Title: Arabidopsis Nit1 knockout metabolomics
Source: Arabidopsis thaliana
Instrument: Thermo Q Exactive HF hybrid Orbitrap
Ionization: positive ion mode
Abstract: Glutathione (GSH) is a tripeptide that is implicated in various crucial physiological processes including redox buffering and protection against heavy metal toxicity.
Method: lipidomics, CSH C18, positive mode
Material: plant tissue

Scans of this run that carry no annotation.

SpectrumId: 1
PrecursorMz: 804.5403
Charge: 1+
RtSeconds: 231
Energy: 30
productMz: [86.097, 125.000, 184.074, 222.089, 354.132, 550.351]
abundance: [0.07, 0.03, 1.00, 0.05, 0.02, 0.03]

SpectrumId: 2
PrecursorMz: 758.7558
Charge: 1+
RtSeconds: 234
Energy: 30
productMz: [92.980, 139.932, 184.074, 217.207, 304.199, 372.389, 382.384, 569.453, 632.705]
abundance: [0.18, 0.16, 0.73, 0.16, 0.36, 0.17, 0.18, 1.00, 0.19]

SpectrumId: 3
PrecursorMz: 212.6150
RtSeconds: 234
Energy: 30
productMz: [73.765, 75.771, 114.327, 136.697, 141.000, 171.117]
abundance: [0.71, 0.63, 0.57, 0.51, 1.00, 0.82]

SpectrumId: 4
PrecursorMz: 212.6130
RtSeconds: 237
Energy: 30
productMz: [70.332, 73.027, 75.717, 78.348, 95.049, 111.302, 141.000]
abundance: [0.60, 0.68, 0.70, 0.69, 0.74, 0.73, 1.00]

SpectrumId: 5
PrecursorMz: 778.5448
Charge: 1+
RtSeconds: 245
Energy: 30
productMz: [81.070, 86.097, 95.086, 125.000, 184.074, 321.243, 335.258, 581.456, 778.539]
abundance: [0.03, 0.09, 0.03, 0.04, 1.00, 0.06, 0.06, 0.02, 0.06]

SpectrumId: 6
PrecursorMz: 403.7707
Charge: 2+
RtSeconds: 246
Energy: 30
productMz: [79.054, 81.070, 93.070, 95.086, 107.086, 109.101, 121.101, 135.117, 166.135, 179.143, 203.154, 247.206, 261.222, 304.263, 331.263, 333.261, 333.763, 349.274, 350.277, 387.291, 405.301, 406.302]
abundance: [0.07, 0.08, 0.10, 0.09, 0.06, 0.04, 0.08, 0.04, 0.04, 0.12, 0.06, 0.06, 0.18, 0.04, 0.20, 1.00, 0.28, 0.33, 0.04, 0.03, 0.19, 0.03]

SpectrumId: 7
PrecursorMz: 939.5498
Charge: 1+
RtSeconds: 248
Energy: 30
productMz: [497.183, 556.196, 569.205, 574.208, 587.216, 601.194, 629.225, 661.251]
abundance: [0.12, 1.00, 0.05, 0.03, 0.03, 0.05, 0.62, 0.09]

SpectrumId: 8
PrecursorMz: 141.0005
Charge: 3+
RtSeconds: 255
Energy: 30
productMz: [77.039, 82.445, 95.049, 105.045, 108.267, 108.974, 123.796, 143.385, 157.479, 294.188, 304.205, 377.709]
abundance: [0.18, 0.04, 1.00, 0.32, 0.04, 0.04, 0.04, 0.04, 0.04, 0.05, 0.08, 0.04]

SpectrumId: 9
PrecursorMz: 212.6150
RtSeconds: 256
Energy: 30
productMz: [95.049, 105.045, 141.001]
abundance: [0.77, 0.20, 1.00]

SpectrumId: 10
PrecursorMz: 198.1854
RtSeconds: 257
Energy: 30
productMz: [83.086, 198.186]
abundance: [0.01, 1.00]

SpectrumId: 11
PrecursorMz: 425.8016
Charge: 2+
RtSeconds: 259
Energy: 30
productMz: [81.070, 86.097, 95.086, 125.000, 175.149, 179.143, 184.074, 185.077, 331.263, 387.290, 425.802, 667.530, 668.534]
abundance: [0.04, 0.10, 0.03, 0.04, 0.03, 0.03, 1.00, 0.03, 0.09, 0.09, 0.08, 0.09, 0.03]

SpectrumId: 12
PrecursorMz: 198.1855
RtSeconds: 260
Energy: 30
productMz: [83.085, 198.186]
abundance: [0.01, 1.00]

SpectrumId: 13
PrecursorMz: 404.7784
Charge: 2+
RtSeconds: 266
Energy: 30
productMz: [79.054, 81.070, 83.086, 93.070, 95.086, 107.086, 109.101, 121.101, 123.117, 166.135, 175.149, 179.143, 203.154, 247.206, 261.222, 306.280, 331.264, 334.269, 334.770, 349.274, 350.277, 667.523]
abundance: [0.03, 0.13, 0.03, 0.03, 0.11, 0.03, 0.05, 0.03, 0.03, 0.04, 0.03, 0.12, 0.05, 0.06, 0.17, 0.04, 0.17, 1.00, 0.25, 0.28, 0.04, 0.03]

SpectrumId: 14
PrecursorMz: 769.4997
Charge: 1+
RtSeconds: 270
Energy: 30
productMz: [81.070, 86.097, 95.086, 109.101, 125.000, 176.992, 184.074, 185.077, 195.003, 575.504, 597.486, 769.496]
abundance: [0.04, 0.04, 0.04, 0.02, 0.02, 0.03, 0.53, 0.07, 1.00, 0.11, 0.09, 0.32]

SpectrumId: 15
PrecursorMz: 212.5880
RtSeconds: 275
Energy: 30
productMz: [95.049, 141.000, 151.885]
abundance: [0.40, 1.00, 0.24]

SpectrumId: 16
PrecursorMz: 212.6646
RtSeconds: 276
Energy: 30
productMz: [134.867, 135.001, 141.001]
abundance: [0.22, 0.26, 1.00]

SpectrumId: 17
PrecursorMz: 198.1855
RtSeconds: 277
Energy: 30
productMz: [83.086, 97.101, 198.186]
abundance: [0.01, 0.01, 1.00]

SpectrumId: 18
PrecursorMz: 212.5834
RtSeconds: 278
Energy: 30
productMz: [76.090, 95.049, 108.886, 141.000]
abundance: [0.15, 0.25, 0.15, 1.00]

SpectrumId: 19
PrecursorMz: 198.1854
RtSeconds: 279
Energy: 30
productMz: [83.086, 198.186]
abundance: [0.01, 1.00]

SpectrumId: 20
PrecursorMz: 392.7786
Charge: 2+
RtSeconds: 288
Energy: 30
productMz: [71.086, 81.070, 83.086, 85.101, 95.086, 109.101, 149.024, 150.027, 166.136, 167.034, 179.143, 203.154, 239.237, 247.206, 261.222, 282.278, 322.269, 322.770, 331.263, 349.275, 387.290, 405.300]
abundance: [0.11, 0.04, 0.04, 0.06, 0.07, 0.05, 0.19, 0.10, 0.06, 0.03, 0.08, 0.04, 0.03, 0.07, 0.16, 0.06, 1.00, 0.21, 0.13, 0.26, 0.03, 0.18]

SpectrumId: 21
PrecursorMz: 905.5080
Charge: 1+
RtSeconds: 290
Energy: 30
productMz: [441.192, 469.188, 495.166, 496.174, 541.210, 569.204, 596.191, 597.199, 601.229, 628.217, 629.225]
abundance: [0.03, 0.03, 0.05, 0.04, 0.10, 1.00, 0.02, 0.16, 0.03, 0.13, 0.29]

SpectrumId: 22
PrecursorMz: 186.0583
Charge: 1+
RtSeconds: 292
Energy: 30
productMz: [93.058, 106.065, 168.048, 186.058]
abundance: [0.01, 0.06, 0.02, 1.00]

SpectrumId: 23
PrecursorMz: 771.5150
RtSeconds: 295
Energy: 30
productMz: [81.070, 83.086, 86.097, 95.086, 97.101, 109.101, 125.000, 176.993, 184.074, 185.077, 195.003, 311.258, 312.262, 337.274, 338.278, 574.492, 577.520, 599.502, 771.512]
abundance: [0.04, 0.03, 0.07, 0.04, 0.02, 0.02, 0.03, 0.03, 0.94, 0.12, 1.00, 0.06, 0.04, 0.04, 0.04, 0.06, 0.12, 0.05, 0.23]

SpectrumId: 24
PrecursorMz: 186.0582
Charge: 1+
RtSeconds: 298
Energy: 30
productMz: [93.058, 106.065, 168.048, 186.058]
abundance: [0.01, 0.05, 0.02, 1.00]

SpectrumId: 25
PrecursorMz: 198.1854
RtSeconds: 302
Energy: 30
productMz: [83.086, 97.101, 198.186]
abundance: [0.01, 0.01, 1.00]

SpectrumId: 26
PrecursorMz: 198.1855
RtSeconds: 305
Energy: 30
productMz: [83.086, 97.101, 198.186]
abundance: [0.01, 0.01, 1.00]

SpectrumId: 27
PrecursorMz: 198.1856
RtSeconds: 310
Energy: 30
productMz: [83.086, 97.101, 198.186]
abundance: [0.01, 0.01, 1.00]

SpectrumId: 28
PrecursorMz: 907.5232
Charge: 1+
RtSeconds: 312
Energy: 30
productMz: [441.193, 467.171, 468.181, 469.187, 495.166, 496.174, 541.209, 569.203, 596.192, 597.198, 601.230, 628.217, 629.225]
abundance: [0.04, 0.03, 0.02, 0.03, 0.07, 0.05, 0.11, 1.00, 0.02, 0.16, 0.03, 0.12, 0.28]

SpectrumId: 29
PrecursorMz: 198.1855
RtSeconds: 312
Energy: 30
productMz: [83.086, 198.186]
abundance: [0.01, 1.00]

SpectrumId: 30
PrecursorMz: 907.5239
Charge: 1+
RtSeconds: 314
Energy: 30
productMz: [441.193, 469.187, 495.166, 496.173, 541.209, 569.204, 596.191, 597.199, 601.231, 628.217, 629.225, 847.501]
abundance: [0.03, 0.02, 0.05, 0.04, 0.10, 1.00, 0.02, 0.20, 0.04, 0.15, 0.43, 0.03]

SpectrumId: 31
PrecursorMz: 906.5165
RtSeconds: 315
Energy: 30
productMz: [481.189, 495.167, 496.173, 513.175, 527.192, 555.187, 568.194, 569.203, 596.191, 628.217, 906.515]
abundance: [0.06, 0.48, 0.02, 0.02, 0.03, 0.02, 0.04, 0.13, 0.09, 1.00, 0.11]

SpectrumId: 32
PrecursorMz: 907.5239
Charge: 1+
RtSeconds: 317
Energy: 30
productMz: [441.193, 469.187, 495.166, 496.174, 541.209, 569.204, 597.199, 601.231, 628.217, 629.225]
abundance: [0.03, 0.02, 0.05, 0.04, 0.13, 1.00, 0.16, 0.04, 0.14, 0.32]

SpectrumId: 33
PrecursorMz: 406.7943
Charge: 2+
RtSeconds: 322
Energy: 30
productMz: [71.086, 81.070, 83.086, 85.101, 95.086, 97.101, 109.102, 142.026, 166.135, 179.143, 203.155, 247.206, 261.222, 262.225, 293.211, 310.312, 331.263, 336.284, 336.786, 349.275, 350.277, 671.557]
abundance: [0.10, 0.06, 0.03, 0.09, 0.09, 0.04, 0.05, 0.03, 0.06, 0.11, 0.07, 0.07, 0.19, 0.03, 0.03, 0.04, 0.17, 1.00, 0.29, 0.31, 0.03, 0.02]

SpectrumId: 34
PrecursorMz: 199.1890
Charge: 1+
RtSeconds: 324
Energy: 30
productMz: [74.097, 100.076, 199.189]
abundance: [0.01, 0.01, 1.00]

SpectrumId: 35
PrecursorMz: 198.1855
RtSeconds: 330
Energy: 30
productMz: [83.086, 97.101, 198.186]
abundance: [0.01, 0.01, 1.00]

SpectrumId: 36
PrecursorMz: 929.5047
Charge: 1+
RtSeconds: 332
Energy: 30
productMz: [546.187, 547.195, 563.154, 574.183, 575.192, 577.170, 591.185, 606.209, 618.176, 623.215, 635.170, 650.200, 651.207, 825.497, 901.509]
abundance: [0.05, 0.03, 0.03, 0.90, 0.14, 0.23, 0.15, 0.08, 0.04, 0.03, 0.04, 0.47, 1.00, 0.03, 0.17]

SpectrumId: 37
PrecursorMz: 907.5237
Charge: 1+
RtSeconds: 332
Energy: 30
productMz: [441.193, 467.171, 468.179, 469.188, 495.166, 496.174, 541.209, 569.204, 573.236, 596.190, 600.222, 601.230, 628.217, 629.225, 819.506]
abundance: [0.04, 0.04, 0.03, 0.03, 0.13, 0.05, 0.27, 1.00, 0.02, 0.02, 0.05, 0.07, 0.35, 0.41, 0.06]

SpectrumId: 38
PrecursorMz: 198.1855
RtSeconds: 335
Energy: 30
productMz: [83.086, 97.101, 198.186]
abundance: [0.01, 0.01, 1.00]

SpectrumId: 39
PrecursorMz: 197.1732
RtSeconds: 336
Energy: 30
productMz: [179.107, 197.173]
abundance: [0.01, 1.00]

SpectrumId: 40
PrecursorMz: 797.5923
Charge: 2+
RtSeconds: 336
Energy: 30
productMz: [86.097, 125.000, 146.982, 184.074, 502.330, 506.358, 603.533, 625.517, 749.511, 786.602, 808.583, 809.593]
abundance: [0.15, 0.03, 0.19, 1.00, 0.05, 0.02, 0.04, 0.12, 0.12, 0.17, 0.28, 0.03]

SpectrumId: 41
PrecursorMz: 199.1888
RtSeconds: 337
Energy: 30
productMz: [74.096, 199.189]
abundance: [0.02, 1.00]

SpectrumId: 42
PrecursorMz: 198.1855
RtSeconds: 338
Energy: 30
productMz: [83.086, 97.101, 198.186]
abundance: [0.01, 0.01, 1.00]

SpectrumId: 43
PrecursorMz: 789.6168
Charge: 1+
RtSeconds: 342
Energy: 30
productMz: [184.074, 185.077, 186.078, 789.618]
abundance: [0.07, 0.03, 0.01, 1.00]

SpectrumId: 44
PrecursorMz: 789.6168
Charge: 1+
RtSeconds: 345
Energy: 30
productMz: [124.938, 167.980, 184.074, 185.077, 185.991, 186.079, 212.847, 439.223, 504.246, 505.254, 789.624]
abundance: [0.01, 0.02, 0.04, 0.01, 0.01, 0.01, 0.01, 0.01, 0.01, 0.01, 1.00]

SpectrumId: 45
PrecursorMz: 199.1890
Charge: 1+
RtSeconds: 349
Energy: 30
productMz: [74.097, 199.189]
abundance: [0.02, 1.00]

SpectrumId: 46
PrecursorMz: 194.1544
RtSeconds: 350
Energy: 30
productMz: [98.060, 104.071, 129.073, 135.044, 194.154]
abundance: [0.01, 0.04, 0.02, 0.03, 1.00]

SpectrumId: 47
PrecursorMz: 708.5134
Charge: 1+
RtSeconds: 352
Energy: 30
productMz: [327.079, 383.141, 439.204, 495.266, 551.329, 607.391, 663.455]
abundance: [0.04, 0.19, 0.52, 1.00, 0.53, 0.53, 0.60]

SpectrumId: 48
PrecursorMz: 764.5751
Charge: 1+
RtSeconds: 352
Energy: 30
productMz: [102.128]
abundance: [1.00]

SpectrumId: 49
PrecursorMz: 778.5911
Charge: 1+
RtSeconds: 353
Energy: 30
productMz: [74.097, 116.143]
abundance: [0.06, 1.00]

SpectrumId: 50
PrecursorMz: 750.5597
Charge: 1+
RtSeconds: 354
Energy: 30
productMz: [88.112]
abundance: [1.00]

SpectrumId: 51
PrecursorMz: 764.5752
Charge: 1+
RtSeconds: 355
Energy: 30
productMz: [102.128]
abundance: [1.00]

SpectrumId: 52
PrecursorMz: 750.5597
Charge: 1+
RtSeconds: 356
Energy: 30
productMz: [88.112]
abundance: [1.00]

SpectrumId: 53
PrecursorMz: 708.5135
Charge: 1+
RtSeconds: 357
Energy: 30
productMz: [327.078, 383.141, 439.204, 495.266, 551.329, 607.392, 663.455]
abundance: [0.04, 0.19, 0.49, 1.00, 0.56, 0.46, 0.49]

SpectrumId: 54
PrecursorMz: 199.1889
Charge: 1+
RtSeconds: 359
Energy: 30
productMz: [74.096, 199.189]
abundance: [0.01, 1.00]

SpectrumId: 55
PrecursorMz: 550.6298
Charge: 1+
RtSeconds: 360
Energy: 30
productMz: [137.650, 298.347, 550.629]
abundance: [0.01, 0.03, 1.00]

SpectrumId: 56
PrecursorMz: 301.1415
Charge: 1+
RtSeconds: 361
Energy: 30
productMz: [106.065, 301.143]
abundance: [0.01, 1.00]

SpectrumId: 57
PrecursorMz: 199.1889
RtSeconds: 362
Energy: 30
productMz: [74.097, 100.076, 199.189]
abundance: [0.01, 0.01, 1.00]

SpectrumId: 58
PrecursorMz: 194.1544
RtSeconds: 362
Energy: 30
productMz: [98.060, 104.071, 129.073, 135.044, 194.154]
abundance: [0.01, 0.04, 0.01, 0.03, 1.00]

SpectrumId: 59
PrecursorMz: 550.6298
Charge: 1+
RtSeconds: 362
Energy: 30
productMz: [137.650, 298.347, 550.629]
abundance: [0.01, 0.03, 1.00]

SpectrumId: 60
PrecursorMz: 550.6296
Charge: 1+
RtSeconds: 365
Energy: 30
productMz: [137.650, 298.347, 550.629]
abundance: [0.01, 0.03, 1.00]
